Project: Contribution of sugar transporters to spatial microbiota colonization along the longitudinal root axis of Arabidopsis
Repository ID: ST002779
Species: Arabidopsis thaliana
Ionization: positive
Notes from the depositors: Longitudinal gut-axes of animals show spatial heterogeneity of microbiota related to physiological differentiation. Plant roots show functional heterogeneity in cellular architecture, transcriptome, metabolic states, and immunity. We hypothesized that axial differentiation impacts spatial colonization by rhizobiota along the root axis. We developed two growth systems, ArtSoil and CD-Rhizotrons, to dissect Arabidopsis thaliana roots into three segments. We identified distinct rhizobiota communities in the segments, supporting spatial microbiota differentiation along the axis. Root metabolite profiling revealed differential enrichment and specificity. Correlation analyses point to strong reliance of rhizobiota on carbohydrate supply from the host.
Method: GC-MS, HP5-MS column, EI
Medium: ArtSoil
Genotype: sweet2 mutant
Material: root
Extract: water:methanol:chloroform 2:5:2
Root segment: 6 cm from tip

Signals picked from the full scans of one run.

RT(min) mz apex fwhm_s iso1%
11.11 139.1 3.2e4 2 11
11.11 231.1 2.3e4 2 20
11.11 213.1 2.3e4 2 -
11.11 125.1 2.2e4 2 16
11.11 111.1 2.0e4 2 14
11.11 127.1 1.7e4 2 16
11.11 129.0 1.5e4 2 -
11.23 217.1 2.2e4 2 -
11.25 232.1 3.5e5 2 21
11.25 218.1 6.4e4 2 19
11.25 100.1 4.8e4 2 14
11.25 202.0 2.8e4 2 20
11.25 188.1 2.7e4 2 -
11.25 117.0 1.5e4 2 -
11.25 73.1 1.7e5 3 10
11.27 156.1 5.6e5 2 13
11.27 258.1 6.4e4 2 22
11.27 230.1 5.0e4 2 22
11.28 84.1 3.7e4 2 11
11.33 174.1 2.0e5 2 19
11.33 304.2 6.3e4 2 31
11.39 159.1 2.1e4 2 15
11.39 173.1 6.2e4 2 18
11.39 73.1 5.9e4 2 11
11.39 155.1 4.9e4 2 -
11.39 97.1 4.4e4 2 9
11.39 117.0 2.9e4 2 11
11.39 245.1 2.2e4 2 22
11.39 229.1 2.2e4 2 24
11.39 231.1 1.9e4 2 20
11.39 157.1 1.9e4 2 15
11.39 83.1 1.8e4 2 -
11.39 213.1 1.7e4 2 19
11.46 263.2 1.6e5 2 23
11.46 278.2 2.7e4 2 25
11.51 342.1 1.5e4 1 31
11.51 239.0 2.9e4 1 23
11.62 221.1 1.6e4 2 23
11.69 217.1 1.9e4 1 20
11.79 383.2 2.3e4 2 28
11.79 363.1 2.0e4 2 20
11.80 148.1 2.2e5 2 14
11.80 133.1 1.8e4 2 -
11.81 174.1 1.0e5 2 15
12.04 73.1 4.4e4 2 -
12.04 342.2 6.0e4 2 32
12.04 239.0 4.3e4 1 20
12.18 246.1 4.8e5 2 22
12.18 73.1 1.3e5 2 11
12.18 128.1 9.1e4 2 -
12.18 156.1 7.3e4 2 18
12.18 230.1 5.1e4 2 21
12.18 348.2 3.7e4 2 30
12.18 84.1 2.7e4 2 -
12.18 129.1 2.2e4 2 -
12.18 218.1 2.1e4 2 -
12.18 100.0 1.8e4 2 -
12.18 363.2 1.7e4 2 34
12.18 204.1 1.5e4 2 24
12.18 133.0 1.5e4 2 -
12.67 73.1 7.6e4 2 -
12.67 116.1 5.3e4 2 -
12.67 231.1 4.9e4 2 25
12.67 141.1 3.0e4 2 17
12.67 132.1 2.7e4 2 -
12.67 188.1 2.5e4 2 -
12.67 117.0 1.7e4 2 -
12.82 217.1 1.7e4 2 24
12.82 103.0 1.7e4 2 14
12.86 173.1 4.2e4 2 15
12.86 156.1 2.8e4 2 -
12.86 155.1 2.2e4 2 -
12.92 277.2 4.0e4 2 24
12.92 292.2 2.0e4 2 23
12.96 97.1 2.3e4 2 13
12.96 160.1 1.5e4 2 -
13.02 100.1 8.6e4 2 -
13.02 113.1 2.4e4 2 -
13.02 114.1 2.0e4 2 -
13.04 204.1 1.2e5 1 21
13.04 217.1 1.2e5 1 20
13.04 73.1 1.0e5 2 11
13.04 191.1 2.4e4 1 19
13.04 129.0 2.1e4 2 -
13.04 333.2 3.2e4 1 33
13.04 189.1 1.9e4 1 -
13.26 73.1 1.7e5 2 10
13.26 205.1 1.3e5 2 21
13.26 103.0 8.6e4 2 11
13.26 218.1 6.6e4 2 -
13.26 129.1 5.8e4 2 -
13.26 203.1 3.6e4 2 -
13.26 227.1 3.3e4 2 -
13.26 277.1 2.3e4 2 28
13.26 133.0 2.2e4 2 -
13.26 317.2 2.1e4 2 34
13.26 156.1 1.6e4 2 -
13.26 217.1 2.4e5 2 -
13.26 319.1 1.1e5 2 30
13.26 307.1 7.4e4 2 30
13.26 189.1 5.0e4 2 -
13.26 204.1 4.9e4 2 -
13.26 117.0 3.6e4 2 14
13.26 219.1 2.6e4 2 19
13.26 149.0 2.2e4 3 12
13.26 191.1 2.2e4 2 21
13.26 243.1 1.9e4 2 25
13.26 332.2 1.8e4 2 35
13.26 131.0 1.6e4 3 -
13.26 128.0 1.9e4 2 -
13.27 155.1 2.8e4 2 -
13.27 186.1 2.5e4 2 16
13.43 117.1 2.2e4 2 15
13.52 217.1 3.8e4 2 -
13.52 333.1 2.4e4 2 35
13.52 292.1 2.2e4 2 -
13.52 205.1 3.0e4 2 21
13.52 103.0 1.7e4 3 12
13.53 299.1 3.7e4 1 28
13.53 357.1 3.6e4 1 27
13.56 156.1 8.1e5 2 15
13.56 155.1 3.7e5 2 -
13.56 245.1 2.6e5 2 23
13.56 203.1 1.0e5 2 -
13.56 75.0 1.0e5 2 9
13.56 347.2 6.7e4 2 31
13.56 128.1 6.3e4 2 -
13.56 131.0 6.1e4 2 -
13.56 229.1 4.9e4 2 -
13.56 74.1 4.4e4 2 -
13.56 145.1 4.0e4 2 -
13.56 227.1 3.5e4 2 -
13.56 139.1 3.2e4 2 -
13.56 100.1 3.1e4 2 -
13.56 114.1 3.1e4 2 -
13.56 230.1 2.7e4 2 -
13.56 204.1 2.7e4 2 -
13.56 116.0 2.2e4 2 -
13.56 273.1 2.1e4 2 29
13.56 142.1 2.1e4 2 -
13.56 188.1 1.9e4 2 -
13.56 132.0 1.8e4 2 -
13.56 216.1 1.5e4 2 -
13.56 73.1 3.4e5 2 -
13.56 147.1 2.4e5 5 17
13.56 126.0 3.7e4 2 -
13.56 133.0 3.3e4 2 -
13.56 301.1 2.6e4 2 31
13.56 362.2 2.3e4 2 34
13.56 129.1 2.2e4 2 -
13.56 115.0 2.1e4 2 -
13.56 130.0 2.0e4 2 -
13.57 257.1 2.4e4 2 -
13.57 218.1 9.5e4 2 -
13.57 232.1 4.5e4 2 23
13.57 219.1 3.9e4 2 19
13.57 191.1 2.1e4 2 21
13.58 217.1 3.5e5 2 -
13.58 450.2 3.1e4 1 42
13.58 305.1 2.1e4 2 30
13.62 292.1 1.8e4 2 27
13.69 295.1 2.3e4 2 27
13.85 334.2 2.0e4 2 34
13.87 204.1 2.8e4 2 22
13.97 204.1 2.9e4 2 23
14.01 273.1 2.1e5 2 23
14.01 73.1 1.1e5 2 10
14.01 211.0 2.8e4 2 15
14.01 149.0 2.4e4 3 13
14.01 305.1 1.7e4 2 28
14.01 347.1 5.2e4 2 32
14.01 375.1 4.9e4 2 32
14.01 363.2 4.7e4 2 31
14.01 465.2 2.4e4 2 38
14.01 257.0 1.8e4 2 29
14.01 183.0 1.7e4 2 23
14.08 258.2 2.0e4 2 22
14.09 117.0 1.8e4 2 -
14.09 285.2 1.7e4 2 27
14.29 73.1 1.7e5 2 10
14.29 173.0 1.3e5 2 14
14.29 157.0 9.2e4 2 14
14.29 290.1 3.9e4 2 24
14.29 129.0 3.1e4 2 -
14.29 133.0 2.4e4 2 17
14.29 117.0 1.6e4 2 14
14.29 103.0 1.5e4 2 14
14.29 231.1 1.5e4 2 24
14.29 316.1 8.4e4 2 25
14.29 245.1 5.1e4 4 -
14.29 246.1 1.9e4 2 -
14.51 173.1 2.6e4 4 -
14.51 157.0 1.7e4 2 -
14.53 217.1 4.7e5 2 21
14.53 103.1 3.4e5 2 9
14.53 73.1 3.1e5 2 9
14.53 277.1 7.0e4 2 29
14.53 133.0 5.4e4 2 13
14.53 189.1 4.8e4 2 -
14.53 205.1 4.5e4 2 22
14.53 117.0 3.2e4 2 13
14.53 191.1 2.9e4 2 21
14.53 204.1 2.8e4 2 -
14.53 172.1 2.3e4 2 -
14.53 129.0 2.3e4 2 -
14.53 89.0 1.9e4 2 10
14.53 263.1 1.7e4 2 28
14.53 201.1 1.7e4 2 -
14.54 307.1 3.7e5 2 29
14.54 364.2 4.7e4 2 30
14.54 335.2 2.0e4 2 -
14.59 292.1 1.6e4 2 34
14.59 205.1 4.3e4 3 20
14.59 275.1 2.2e4 2 32
14.60 188.1 6.7e4 2 -
14.60 187.1 5.2e4 1 -
14.60 243.1 4.4e4 2 -
14.60 261.1 2.9e4 2 -
14.60 171.1 2.1e4 2 -
14.60 146.1 2.0e4 2 -
14.60 190.1 1.5e4 2 -
14.60 245.1 1.5e4 2 -
14.60 73.1 2.8e5 3 10
14.60 331.2 2.0e5 1 30
14.60 431.2 5.6e4 2 40
14.60 446.2 5.4e4 2 40
14.60 189.1 5.3e4 2 -
14.60 100.0 4.0e4 2 -
14.60 201.1 3.3e4 2 -
14.60 173.1 2.4e4 2 -
14.60 316.1 2.2e4 2 -
14.60 131.0 1.9e4 3 -
14.60 357.1 1.8e4 2 -
14.60 172.1 1.5e4 2 -
14.61 133.0 2.8e4 3 -
14.61 217.1 3.5e5 2 21
14.61 307.2 2.8e5 2 28
14.61 103.1 2.2e5 2 9
14.61 277.1 5.1e4 2 30
14.61 262.1 2.6e4 2 -
14.61 117.0 2.5e4 3 15
14.61 191.1 2.2e4 2 19
14.61 204.1 2.1e4 3 -
14.61 263.1 1.6e4 2 -
14.61 129.0 1.6e4 3 -
14.61 89.0 1.5e4 2 12
14.62 364.2 3.6e4 2 33
14.64 518.3 1.8e4 2 50
14.65 319.2 1.7e4 2 30
14.68 191.1 4.6e4 2 19
14.75 101.0 4.4e4 2 -
14.75 247.1 2.1e4 2 -
14.75 245.1 2.1e4 2 -
14.75 332.1 1.9e4 2 -
14.75 319.2 4.6e6 2 32
14.75 205.1 3.1e6 2 21
14.75 73.1 1.9e6 2 9
14.75 147.1 1.7e6 2 16
14.75 160.1 1.6e6 2 18
14.75 217.1 1.3e6 2 22
14.75 103.1 4.9e5 2 11
14.75 157.1 4.6e5 2 19
14.75 229.1 4.2e5 2 27
14.75 129.1 3.8e5 2 -
14.75 117.0 3.4e5 2 10
14.75 189.1 3.1e5 2 -
14.75 204.1 2.9e5 2 -
14.75 133.0 2.7e5 2 13
14.75 307.2 1.9e5 2 28
14.75 291.1 1.9e5 2 30
14.75 231.1 1.7e5 2 -
14.75 191.1 1.7e5 2 19
14.75 277.1 1.5e5 2 -
14.75 364.2 1.5e5 2 -
14.75 305.1 1.5e5 2 -
14.75 274.1 1.1e5 2 -
14.75 262.1 1.1e5 2 24
14.75 89.0 1.1e5 2 10
14.75 131.0 9.5e4 2 -
14.75 233.1 9.3e4 2 -
14.75 216.1 9.1e4 2 -
14.75 130.1 8.4e4 2 -
14.75 190.1 7.9e4 2 -
14.75 163.0 7.3e4 2 15
14.75 221.1 7.2e4 2 24
14.75 365.2 7.0e4 2 -
14.75 201.1 7.0e4 2 -
14.75 234.1 6.4e4 2 27
14.75 306.1 6.3e4 2 -
14.75 143.0 5.6e4 2 -
14.75 300.1 5.4e4 2 25
14.75 232.1 5.1e4 2 -
14.75 278.1 5.0e4 2 -
14.75 374.2 4.9e4 2 32
14.75 177.1 4.8e4 2 19
14.75 244.1 4.7e4 2 -
14.75 246.1 4.7e4 2 -
14.75 100.1 4.6e4 2 -
14.75 269.1 4.4e4 2 -
14.75 376.2 4.1e4 2 34
14.75 203.1 3.9e4 2 -
14.75 275.1 3.7e4 2 -
14.75 173.1 3.6e4 2 -
14.75 175.0 3.6e4 2 -
14.75 210.1 3.6e4 2 19
14.75 114.0 3.5e4 2 -
14.75 343.2 3.3e4 2 -
14.75 102.1 3.1e4 2 -
14.75 186.1 3.1e4 2 -
14.75 145.0 3.0e4 2 -
14.75 215.1 2.8e4 2 -
14.75 276.1 2.8e4 2 -
14.75 172.1 2.6e4 2 -
14.75 142.0 2.6e4 2 -
14.75 243.1 2.6e4 2 -
14.75 464.3 2.6e4 2 43
14.75 344.2 2.3e4 2 -
14.75 116.1 2.3e4 2 -
14.75 83.1 2.3e4 2 -
14.75 202.1 2.3e4 2 -
14.75 128.1 2.3e4 2 -
14.75 256.1 2.2e4 2 -
14.75 115.0 2.2e4 2 -
14.75 302.1 1.9e4 2 -
14.75 132.0 1.9e4 2 -
14.75 270.1 1.8e4 2 -
14.75 333.1 1.8e4 2 -
14.75 265.1 1.8e4 2 29
14.75 127.0 1.7e4 3 -
14.75 331.2 1.6e4 2 -
14.75 174.1 1.6e4 2 -
14.75 260.1 1.5e4 2 -
14.75 228.1 1.5e4 2 -
14.76 366.2 3.1e4 2 30
14.76 466.3 3.1e4 2 37
14.76 279.1 2.5e4 2 23
14.76 390.2 1.7e4 2 37
14.76 268.1 1.6e4 2 -
14.76 358.2 1.6e4 2 -
14.91 201.1 2.6e4 2 -
14.91 235.1 2.5e4 2 21
14.91 319.2 1.0e6 2 30
14.91 205.1 7.1e5 2 20
14.91 73.1 5.7e5 2 9
14.91 147.1 4.9e5 2 16
14.91 160.1 3.1e5 2 19
14.91 217.1 2.7e5 2 22
14.91 103.1 2.1e5 2 10
14.91 157.1 1.2e5 2 17
14.91 129.1 1.1e5 2 -
14.91 133.0 9.6e4 2 13
14.91 229.1 9.1e4 2 -
14.91 117.0 8.6e4 2 10
14.91 204.1 7.2e4 2 -
14.91 189.1 7.1e4 2 -
14.91 233.1 4.8e4 2 -
14.91 307.1 4.4e4 2 32
14.91 277.1 4.0e4 2 31
14.91 89.0 3.9e4 2 9
14.91 291.1 3.8e4 2 30
14.91 191.1 3.4e4 2 20
14.91 305.1 3.0e4 2 -
14.91 230.1 3.0e4 2 -
14.91 131.0 2.7e4 2 -
14.91 130.1 2.0e4 2 -
14.91 190.1 2.0e4 2 -
14.91 163.0 1.9e4 2 14
14.91 231.1 1.8e4 2 -
14.91 100.0 1.8e4 2 -
14.91 221.1 1.7e4 2 23
14.91 177.1 1.6e4 2 -
14.91 214.1 1.5e4 2 -
15.07 374.1 2.6e4 2 32
15.10 332.1 1.6e4 2 -
15.17 217.1 3.1e4 2 24
15.33 129.0 1.5e4 2 -
15.34 204.1 1.9e5 2 21
15.34 191.1 9.5e4 2 19
15.34 73.1 8.6e4 2 10
15.34 217.1 8.6e4 2 24
15.34 189.0 1.5e4 2 -
15.44 293.2 4.1e4 2 26
15.55 73.1 6.7e4 3 -
15.55 292.1 5.5e4 2 29
15.55 217.1 3.8e4 2 22
15.55 319.2 3.5e4 2 30
15.55 205.1 3.1e4 2 21
15.55 305.1 2.5e4 2 34
15.55 333.1 1.9e4 2 -
15.63 83.1 2.1e4 2 -
15.63 313.3 6.1e5 2 26
15.63 117.0 4.7e5 2 9
15.63 73.1 2.6e5 2 11
15.63 132.0 2.6e5 2 -
15.63 75.0 2.0e5 2 8
15.63 129.0 1.9e5 2 14
15.63 145.1 1.6e5 2 13
15.63 131.0 7.9e4 2 -
15.63 201.1 5.6e4 2 20
15.63 328.3 5.5e4 2 28
